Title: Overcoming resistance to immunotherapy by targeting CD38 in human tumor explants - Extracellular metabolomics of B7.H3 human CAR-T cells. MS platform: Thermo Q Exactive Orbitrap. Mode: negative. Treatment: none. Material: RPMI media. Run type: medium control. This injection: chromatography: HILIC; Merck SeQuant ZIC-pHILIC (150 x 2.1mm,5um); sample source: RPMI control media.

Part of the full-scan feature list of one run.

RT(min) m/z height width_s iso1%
12.27 236.105 3.2e5 178 -
12.27 96.965 3.1e5 6 -
12.29 293.997 1.6e6 13 -
12.29 456.808 4.1e5 17 -
12.31 191.012 7.5e5 11 -
12.31 127.003 4.3e5 19 -
12.31 191.008 3.9e5 6 -
12.33 177.004 2.9e5 20 -
12.35 372.971 2.1e6 9 16
12.35 371.974 5.4e5 9 -
12.35 218.944 4.4e5 7 -
12.39 205.035 4.4e5 8 -
12.41 175.024 7.7e5 11 8
12.41 137.024 4.5e5 19 -
12.41 387.057 2.6e5 14 19
12.47 163.025 3.6e5 25 -
12.49 321.046 1.6e6 12 12
12.49 365.036 4.1e5 12 -
12.49 277.056 4.0e5 13 15
12.49 108.045 3.6e5 34 -
12.51 124.040 1.1e6 5 -
12.51 259.045 4.9e5 15 15
12.55 335.062 3.2e5 72 -
12.57 261.025 7.9e5 13 10
12.57 285.154 5.8e5 14 9
12.57 305.047 5.6e5 16 -
12.58 237.124 1.4e6 148 -
12.58 76.970 1.3e6 82 -
12.60 317.062 8.2e5 13 16
12.70 124.040 1.2e6 28 -
12.70 372.971 3.1e5 26 13
12.72 96.977 7.7e5 171 -
12.72 210.931 7.2e5 37 -
12.72 286.912 5.6e5 31 -
12.76 333.046 7.7e5 24 16
12.78 208.934 1.8e6 40 -
12.78 319.031 1.3e6 13 14
12.78 95.980 1.0e6 69 -
12.84 174.947 3.4e5 58 -
12.86 159.114 8.3e5 18 7
12.90 359.026 4.5e5 15 17
12.96 147.030 1.4e6 15 5
13.00 162.960 2.6e5 76 -
13.04 261.025 7.9e5 21 -
13.12 124.040 1.1e6 8 -
13.12 95.980 1.0e6 9 -
13.12 276.931 3.7e5 91 -
13.12 298.913 2.9e5 76 -
13.19 381.031 6.5e5 13 18
13.27 336.898 3.9e5 59 -
13.31 124.040 1.1e6 19 -
13.31 165.019 5.8e5 92 -
13.31 240.054 4.0e5 9 -
13.33 485.199 3.4e5 18 23
13.37 323.146 4.4e5 18 -
13.39 231.014 3.8e5 13 -
13.41 95.980 1.1e6 40 -
13.41 321.046 2.7e5 15 -
13.43 145.091 3.0e5 13 -
13.47 130.087 1.3e6 8 -
13.47 94.993 2.6e5 35 -
13.49 145.092 5.0e5 8 -
13.49 265.057 4.3e5 17 -
13.49 161.009 3.3e5 36 -
13.53 298.056 3.2e5 13 -
13.53 320.063 3.1e5 24 21
13.54 313.185 1.7e6 21 -
13.54 142.998 1.0e6 13 7
13.54 185.090 6.9e5 19 -
13.54 203.088 3.8e5 21 -
13.56 124.988 4.7e5 13 -
13.58 347.025 2.1e6 15 13
13.58 129.019 5.8e5 107 -
13.58 145.092 4.6e5 16 -
13.60 130.087 1.3e6 16 -
13.60 94.993 2.9e5 8 -
13.60 147.102 2.8e5 21 -
13.68 217.035 3.9e5 12 13
13.68 233.030 2.6e5 13 -
13.70 117.019 4.6e5 183 -
13.72 127.003 1.8e6 7 6
13.72 124.040 1.1e6 6 -
13.72 194.906 6.7e5 44 -
13.74 210.931 3.5e5 8 -
13.76 232.924 1.4e6 44 -
13.76 115.003 5.7e5 14 -
13.76 341.192 5.1e5 9 13
13.76 145.014 3.5e5 24 -
13.80 235.078 4.7e5 10 -
13.80 105.019 2.7e5 6 -
13.84 391.180 4.8e5 10 -
13.85 108.045 3.4e5 165 -
13.87 126.056 1.1e6 35 -
13.87 96.977 8.2e5 22 -
13.87 94.993 3.0e5 25 -
13.87 739.404 2.7e5 13 -
13.89 89.024 2.5e6 16 -
13.95 891.535 4.2e5 23 -
13.97 173.096 2.0e6 9 -
13.99 173.093 9.6e5 11 -
13.99 173.121 3.5e5 13 -
13.99 173.090 3.5e5 18 -
13.99 383.193 3.2e5 18 -
14.01 717.424 1.1e6 24 28
14.01 869.554 8.2e5 17 -
14.01 169.098 4.6e5 37 -
14.01 251.094 4.5e5 24 -
14.03 543.311 6.8e5 28 23
14.03 213.084 5.3e5 31 -
14.03 619.306 3.4e5 29 -
14.05 209.081 4.2e5 18 -
14.05 445.193 3.2e5 29 -
14.07 173.112 2.5e6 18 -
14.07 130.087 1.4e6 20 -
14.07 131.088 5.5e5 18 -
14.07 211.060 4.1e5 37 -
14.07 531.335 3.4e5 21 -
14.07 369.186 3.1e5 28 -
14.07 110.025 3.1e5 144 -
14.09 173.097 1.9e6 14 -
14.09 138.093 5.3e5 17 -
14.09 870.557 4.1e5 14 -
14.09 131.078 3.9e5 21 -
14.09 173.130 3.1e5 16 -
14.09 705.450 2.9e5 18 -
14.10 178.059 1.4e6 36 -
14.10 95.980 1.1e6 26 -
14.10 126.056 1.0e6 49 11
14.10 143.035 7.6e5 123 -
14.10 132.079 5.1e5 18 -
14.10 385.172 4.7e5 30 -
14.10 557.305 4.4e5 21 -
14.10 173.164 3.9e5 16 -
14.10 271.081 3.5e5 29 -
14.10 173.078 3.4e5 17 -
14.10 164.984 2.7e5 295 -
14.10 173.127 2.6e5 17 -
14.12 76.970 1.3e6 158 -
14.12 124.040 1.2e6 24 -
14.12 173.116 4.0e5 20 -
14.12 197.958 2.9e5 207 -
14.14 347.069 4.3e5 31 -
14.16 154.062 7.1e5 38 -
14.20 130.087 1.4e6 17 -
14.20 124.040 1.1e6 7 -
14.20 370.202 6.9e5 33 -
14.20 94.993 2.9e5 9 -
14.22 565.293 6.1e5 16 25
14.28 391.180 4.7e5 17 12
14.30 164.056 3.4e5 77 -
14.32 89.024 2.3e6 153 -
14.32 105.019 3.0e5 6 -
14.34 174.954 6.6e5 58 -
14.34 155.947 3.1e5 23 -
14.35 113.024 1.2e6 43 -
14.35 173.957 1.1e6 50 14
14.39 95.980 1.0e6 34 -
14.39 235.078 5.6e5 19 -
14.39 313.931 3.0e5 16 -
14.39 235.953 2.9e5 15 -
14.41 233.924 2.8e5 185 -
14.43 232.924 1.9e6 185 -
14.43 124.040 1.0e6 23 -
14.43 82.030 2.7e5 180 -
14.45 232.976 3.4e5 13 -
14.49 187.120 1.1e6 19 9
14.51 347.026 1.4e6 14 15
14.51 130.087 1.1e6 28 -
14.51 208.934 1.0e6 165 -
14.51 286.912 4.3e5 169 -
14.51 272.992 3.4e5 19 -
14.55 210.931 4.5e5 168 -
14.61 191.020 1.6e6 137 -
14.61 333.046 3.0e5 38 -
14.73 435.045 9.2e5 14 15
14.73 192.911 8.7e5 36 -
14.73 94.993 3.9e5 14 -
14.76 116.928 2.1e6 32 -
14.76 131.082 1.3e6 32 -
14.76 258.921 7.2e5 178 -
14.76 270.888 3.2e5 39 -
14.78 273.883 1.3e6 36 7
14.78 350.860 1.2e6 45 29
14.78 196.903 7.3e5 32 -
14.80 105.019 2.8e5 103 -
14.82 124.040 9.4e5 72 -
14.82 274.880 5.3e5 41 -
14.82 242.961 3.4e5 295 -
14.88 299.004 3.3e5 21 17
14.90 149.009 5.4e5 12 -
14.96 130.087 1.0e6 8 -
14.96 95.980 9.4e5 13 -
15.04 112.937 1.7e6 11 -
15.06 96.970 1.2e6 6 -
15.08 113.024 8.6e5 5 -
15.20 130.087 1.0e6 25 -
15.20 113.024 8.7e5 61 -
15.20 96.977 6.4e5 83 -
15.22 96.970 1.2e6 39 -
15.33 336.898 6.8e5 130 -
15.33 184.000 5.8e5 14 7
15.41 292.891 4.8e5 152 -
15.41 484.879 4.8e5 125 -
15.41 474.842 3.3e5 96 -
15.41 396.865 2.8e5 94 29
15.43 94.993 4.3e5 12 -
15.45 238.891 1.5e6 19 -
15.45 95.980 9.7e5 45 -
15.53 130.087 1.0e6 6 -
15.53 310.902 5.4e5 157 -
15.91 198.954 1.0e6 305 -
15.91 135.945 4.1e5 116 -
15.92 406.902 1.1e6 124 -
15.92 328.925 4.9e5 162 -
15.92 276.931 4.3e5 177 -
15.92 298.913 3.5e5 171 -
15.92 411.090 3.3e5 128 -
15.92 467.141 2.8e5 152 29
15.96 96.970 1.0e6 13 -
15.98 124.040 9.1e5 58 -
15.98 130.087 8.9e5 18 -
16.00 170.997 3.7e5 163 -
16.06 101.024 2.3e6 103 -
16.16 130.087 8.9e5 13 -
16.18 113.024 7.0e5 6 -
16.20 76.970 9.9e5 33 -
16.42 94.993 5.3e5 47 -
16.44 96.970 1.0e6 13 -
16.44 130.087 9.1e5 17 -
16.44 113.024 6.8e5 24 -
16.46 250.947 3.6e5 177 -
16.48 270.007 5.6e5 19 11
16.54 94.993 5.3e5 5 -
16.56 96.970 8.5e5 11 -
16.56 95.980 8.1e5 7 -
16.70 94.993 5.7e5 12 -
16.72 96.970 9.4e5 38 -
16.72 76.970 9.3e5 12 -
16.72 130.087 8.8e5 11 -
16.72 96.977 5.7e5 94 -
16.72 320.895 2.6e5 164 -
16.95 95.980 8.2e5 24 -
16.97 89.024 1.7e6 20 -
16.97 113.024 6.2e5 21 -
16.99 154.960 2.6e5 184 -
17.01 130.087 8.6e5 12 -
17.09 172.970 4.1e5 184 -
17.11 113.024 5.8e5 8 -
17.13 313.931 3.3e5 34 -
17.23 113.024 6.0e5 8 -
17.33 96.970 8.0e5 19 -
17.37 89.024 1.8e6 21 -
17.39 128.035 2.2e6 35 -
17.43 180.958 3.0e5 10 -
17.45 200.957 4.2e5 12 -
17.46 89.024 1.7e6 7 -
17.46 310.877 3.3e5 19 -
17.46 246.929 2.8e5 31 -
17.48 130.087 1.1e6 27 -
17.50 306.921 4.3e5 9 -
17.50 100.989 2.9e5 9 -
17.54 162.950 7.7e5 18 -
17.56 187.960 5.8e5 7 -
17.56 979.343 5.3e5 6 -
17.58 315.901 6.2e5 11 -
17.58 372.893 4.5e5 15 -
17.60 352.862 8.9e5 18 -
17.60 547.325 5.2e5 26 -
17.60 208.954 4.4e5 8 -
17.60 120.972 3.2e5 74 -
17.60 229.024 3.1e5 10 -
17.62 789.741 2.1e6 18 -
17.62 294.920 1.6e6 15 -
17.62 661.450 1.1e6 23 -
17.62 162.969 9.0e5 37 -
17.62 373.884 7.9e5 26 -
17.62 392.854 6.7e5 28 -
17.62 378.903 5.7e5 28 -
17.62 957.183 5.3e5 9 -
17.62 182.923 5.2e5 30 -
17.64 601.804 2.5e6 21 -
17.64 190.955 2.1e6 32 -
17.64 228.943 2.0e6 32 -
17.64 189.942 1.8e6 33 -
17.64 335.397 1.6e6 23 -
17.64 334.916 1.4e6 30 -
17.64 803.405 1.2e6 18 -
17.64 833.743 1.2e6 9 -
17.64 655.290 9.6e5 9 -
17.64 101.989 9.4e5 14 -
17.64 739.429 8.2e5 7 -
17.64 646.789 7.9e5 28 -
17.64 82.974 7.6e5 10 -
17.64 482.870 6.2e5 25 -
17.64 262.919 5.2e5 9 -
17.64 220.918 5.0e5 24 -
17.64 163.015 4.2e5 29 -
17.66 580.312 2.4e6 24 66
17.66 813.736 2.4e6 22 -
17.66 156.955 2.0e6 9 -
17.66 204.970 1.4e6 33 -
17.66 180.926 9.0e5 24 -
17.66 70.313 8.4e5 23 -
17.66 434.855 6.8e5 21 -
17.66 70.312 6.4e5 25 -
17.66 376.887 5.6e5 20 -
17.66 458.826 5.0e5 23 -
17.66 237.932 4.1e5 15 -
17.67 898.208 2.5e6 20 -
17.67 162.967 2.1e6 33 -
17.67 749.764 1.9e6 21 -
17.67 294.920 1.9e6 22 -
17.67 803.072 1.8e6 16 -
17.67 228.922 1.7e6 32 -
17.67 420.864 1.5e6 24 -
17.67 705.773 1.5e6 6 -
17.67 931.359 1.4e6 10 -
17.67 387.878 1.1e6 26 -
17.67 286.890 1.1e6 17 -
17.67 780.761 1.1e6 10 -
17.67 334.879 1.1e6 26 -
17.67 377.902 1.1e6 14 -
17.67 314.918 9.3e5 26 -
17.67 416.899 8.8e5 28 -
17.67 354.892 7.8e5 25 -
17.67 711.435 6.9e5 13 -
17.67 961.693 6.1e5 8 -
17.67 826.231 5.4e5 9 -
17.67 971.689 5.3e5 11 -
17.69 866.720 2.4e6 21 -
17.69 966.013 2.2e6 12 -
17.69 648.119 1.7e6 12 -
17.69 454.351 1.5e6 23 -
17.69 754.754 1.3e6 22 -
17.69 643.797 1.2e6 12 -
17.69 896.039 1.1e6 21 -
17.69 161.976 1.0e6 16 -
17.69 909.370 1.0e6 18 118
17.69 697.442 9.6e5 18 -
17.69 76.200 9.5e5 22 -
17.69 123.971 9.5e5 16 -
17.69 810.072 9.4e5 10 -
17.69 323.904 7.8e5 11 -
17.69 795.415 6.6e5 11 -
17.69 87.974 5.5e5 23 -
17.69 230.947 5.4e5 20 -
17.69 228.956 5.1e5 7 -
17.69 586.817 5.0e5 21 -
17.71 732.427 2.3e6 14 -
17.71 860.385 2.1e6 17 -
17.71 228.919 2.0e6 32 -
17.71 683.776 1.9e6 10 -
17.71 256.926 1.6e6 30 -
17.71 91.639 1.6e6 24 -
17.71 91.637 1.4e6 24 -
17.71 310.934 1.2e6 23 -
17.71 917.700 1.2e6 14 -
17.71 684.110 1.1e6 10 -
17.71 73.978 1.1e6 23 -
17.71 100.001 9.7e5 26 -
17.71 246.897 9.5e5 18 -
17.71 102.990 8.0e5 15 -
17.71 85.752 6.5e5 24 -
17.71 360.892 5.3e5 22 -
17.71 185.975 4.7e5 30 -
17.71 83.725 4.1e5 31 -
17.73 162.953 2.1e6 24 -
17.73 838.395 1.7e6 17 89
17.73 719.096 1.6e6 14 -
17.73 205.965 1.6e6 15 -
17.73 590.814 1.5e6 26 -
17.73 817.400 1.5e6 10 -
17.73 527.329 1.3e6 23 -
17.73 183.984 1.2e6 20 -
17.73 845.395 1.2e6 9 179
17.73 417.894 1.0e6 9 -
17.73 190.943 1.0e6 32 -
17.73 103.413 9.0e5 23 -
17.73 103.411 8.5e5 23 -
17.73 760.098 7.4e5 11 -
17.73 761.256 7.2e5 13 -
17.73 165.973 7.2e5 21 -
17.73 85.751 5.6e5 23 -
17.73 168.961 5.3e5 25 -
17.73 768.419 4.8e5 10 -
17.73 308.916 3.6e5 21 -
17.75 845.227 2.8e6 22 77
17.75 825.061 2.5e6 14 -
17.75 826.731 2.2e6 24 -
17.75 790.075 2.0e6 9 -
17.75 979.345 1.9e6 10 -
17.75 362.891 1.9e6 29 -
17.75 931.026 1.9e6 8 -
17.75 124.001 1.8e6 38 -
17.75 400.895 1.7e6 26 -
17.75 768.084 1.7e6 10 -
17.75 271.937 1.5e6 16 -
17.75 732.761 1.5e6 22 -
17.75 909.035 1.5e6 15 -
17.75 468.855 1.3e6 16 -
